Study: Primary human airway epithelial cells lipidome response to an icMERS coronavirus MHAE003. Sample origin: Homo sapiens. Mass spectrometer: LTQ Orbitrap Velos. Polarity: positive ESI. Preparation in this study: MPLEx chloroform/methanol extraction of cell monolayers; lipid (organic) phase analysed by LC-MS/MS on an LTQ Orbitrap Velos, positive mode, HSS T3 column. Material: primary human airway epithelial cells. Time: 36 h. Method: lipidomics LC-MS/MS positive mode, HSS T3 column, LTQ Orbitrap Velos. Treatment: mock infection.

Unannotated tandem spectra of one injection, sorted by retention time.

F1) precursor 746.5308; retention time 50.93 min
mz 184.0181 intens 1000
mz 338.3872 intens 38
mz 339.3492 intens 79
mz 382.4361 intens 34
mz 390.3990 intens 34
mz 408.4064 intens 46
mz 436.4025 intens 53
mz 547.4928 intens 95
mz 561.5970 intens 642
mz 605.7020 intens 79
mz 633.7043 intens 57
mz 634.7222 intens 44
mz 647.5151 intens 41
mz 648.6311 intens 38
mz 686.6971 intens 39
mz 687.8591 intens 128
mz 688.7144 intens 381
mz 689.6859 intens 30
mz 701.8861 intens 36
mz 710.8456 intens 36
mz 728.6503 intens 433
mz 729.6478 intens 137

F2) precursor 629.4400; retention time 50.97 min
mz 272.3105 intens 51
mz 324.2618 intens 40
mz 339.3264 intens 755
mz 340.2992 intens 1000
mz 341.3316 intens 423
mz 347.4221 intens 35
mz 368.4558 intens 44
mz 471.6998 intens 41
mz 487.4921 intens 46
mz 489.5757 intens 43
mz 498.5982 intens 37
mz 512.6564 intens 40
mz 517.4805 intens 192
mz 543.6322 intens 48
mz 566.8281 intens 34
mz 571.5479 intens 91
mz 573.5022 intens 48
mz 592.7527 intens 75
mz 593.6414 intens 40
mz 610.7747 intens 309
mz 611.6797 intens 558
mz 612.6121 intens 61

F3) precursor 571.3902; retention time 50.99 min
mz 288.1928 intens 38
mz 311.3476 intens 22
mz 313.3157 intens 25
mz 371.2440 intens 21
mz 424.4599 intens 52
mz 426.6595 intens 31
mz 459.4124 intens 51
mz 487.5920 intens 27
mz 495.5689 intens 22
mz 497.5573 intens 38
mz 513.6027 intens 86
mz 514.4411 intens 58
mz 515.5112 intens 1000
mz 516.3665 intens 84
mz 526.5176 intens 36
mz 534.6839 intens 25
mz 536.5373 intens 23
mz 539.5284 intens 26
mz 552.6981 intens 469
mz 553.5842 intens 606
mz 554.5793 intens 122
mz 563.1865 intens 48

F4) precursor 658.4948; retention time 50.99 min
mz 294.2762 intens 157
mz 322.3166 intens 122
mz 337.3605 intens 59
mz 365.3239 intens 113
mz 459.3096 intens 87
mz 545.8256 intens 55
mz 546.5467 intens 209
mz 571.4781 intens 125
mz 582.4291 intens 79
mz 584.5192 intens 45
mz 598.2883 intens 59
mz 599.6349 intens 82
mz 600.5944 intens 203
mz 601.6188 intens 59
mz 602.5948 intens 66
mz 613.5474 intens 65
mz 623.5774 intens 52
mz 626.6323 intens 1000
mz 627.6138 intens 872
mz 639.6815 intens 348
mz 640.6009 intens 573
mz 641.5389 intens 212

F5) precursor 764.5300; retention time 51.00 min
mz 184.0001 intens 53
mz 577.6083 intens 138
mz 578.6465 intens 194
mz 579.5916 intens 1000
mz 580.2199 intens 39
mz 746.6914 intens 29

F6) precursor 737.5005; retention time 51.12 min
mz 184.0500 intens 508
mz 185.1172 intens 59
mz 551.7666 intens 46
mz 552.6136 intens 330
mz 553.4012 intens 24
mz 596.7148 intens 48
mz 635.6750 intens 25
mz 639.6221 intens 278
mz 647.5482 intens 62
mz 656.7781 intens 23
mz 661.6879 intens 55
mz 674.8715 intens 27
mz 677.6185 intens 51
mz 679.5280 intens 1000
mz 680.6324 intens 47
mz 681.5914 intens 84
mz 691.7611 intens 32
mz 692.6207 intens 28
mz 702.0576 intens 33
mz 718.9965 intens 88
mz 719.6671 intens 180
mz 720.7131 intens 61

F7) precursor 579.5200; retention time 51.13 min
mz 135.1033 intens 144
mz 151.1364 intens 112
mz 237.2678 intens 160
mz 238.2921 intens 164
mz 239.2691 intens 509
mz 240.2524 intens 437
mz 247.2638 intens 210
mz 248.2796 intens 193
mz 265.2828 intens 900
mz 266.2909 intens 1000
mz 267.2851 intens 172
mz 321.3323 intens 334
mz 322.3448 intens 418
mz 341.3586 intens 799
mz 342.3646 intens 997
mz 343.3442 intens 168
mz 504.5895 intens 395
mz 505.6146 intens 105
mz 522.6401 intens 104
mz 523.5642 intens 105
mz 560.7916 intens 147
mz 561.6558 intens 123

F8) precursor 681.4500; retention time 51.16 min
mz 184.0724 intens 11
mz 264.2677 intens 55
mz 265.2725 intens 22
mz 325.2793 intens 12
mz 493.2496 intens 35
mz 494.2527 intens 130
mz 495.2564 intens 168
mz 496.2697 intens 56
mz 497.2706 intens 62
mz 509.2733 intens 11
mz 549.3130 intens 71
mz 550.3152 intens 423
mz 551.3182 intens 884
mz 552.3310 intens 25
mz 553.3330 intens 68
mz 605.3779 intens 32
mz 606.3781 intens 201
mz 607.3808 intens 1000
mz 663.4432 intens 344

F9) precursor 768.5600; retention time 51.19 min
mz 184.0494 intens 1000
mz 310.2955 intens 49
mz 341.3854 intens 40
mz 361.2966 intens 135
mz 379.3508 intens 88
mz 390.3130 intens 50
mz 405.3352 intens 308
mz 408.3366 intens 56
mz 488.5228 intens 97
mz 503.4358 intens 130
mz 528.4375 intens 50
mz 626.6080 intens 67
mz 627.6537 intens 482
mz 679.6104 intens 231
mz 680.6516 intens 119
mz 681.5457 intens 364
mz 709.6218 intens 330
mz 710.6899 intens 54
mz 723.6284 intens 48
mz 749.8051 intens 48
mz 750.6975 intens 445
mz 751.5972 intens 58

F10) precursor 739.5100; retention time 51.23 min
mz 184.1253 intens 27
mz 265.3014 intens 15
mz 365.3329 intens 44
mz 475.3295 intens 32
mz 597.6656 intens 18
mz 598.5598 intens 279
mz 603.6802 intens 22
mz 641.5624 intens 26
mz 648.4829 intens 57
mz 680.5426 intens 141
mz 681.6262 intens 99
mz 693.7823 intens 10
mz 694.6160 intens 17
mz 720.4869 intens 36
mz 722.3438 intens 1000
mz 723.3033 intens 17

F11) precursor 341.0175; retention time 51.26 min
mz 91.0575 intens 22
mz 310.9683 intens 7
mz 324.9865 intens 375
mz 326.9656 intens 9
mz 341.0176 intens 1000

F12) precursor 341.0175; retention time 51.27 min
mz 93.1024 intens 19
mz 95.0522 intens 28
mz 99.0238 intens 20
mz 109.0442 intens 18
mz 123.1283 intens 14
mz 137.0781 intens 14
mz 140.1782 intens 10
mz 148.1247 intens 11
mz 168.1201 intens 10
mz 181.2217 intens 14
mz 263.2062 intens 19
mz 266.2832 intens 22
mz 269.1318 intens 12
mz 299.3600 intens 24
mz 306.3516 intens 17
mz 307.6749 intens 12
mz 325.0549 intens 1000
mz 326.1063 intens 115
mz 327.1650 intens 17
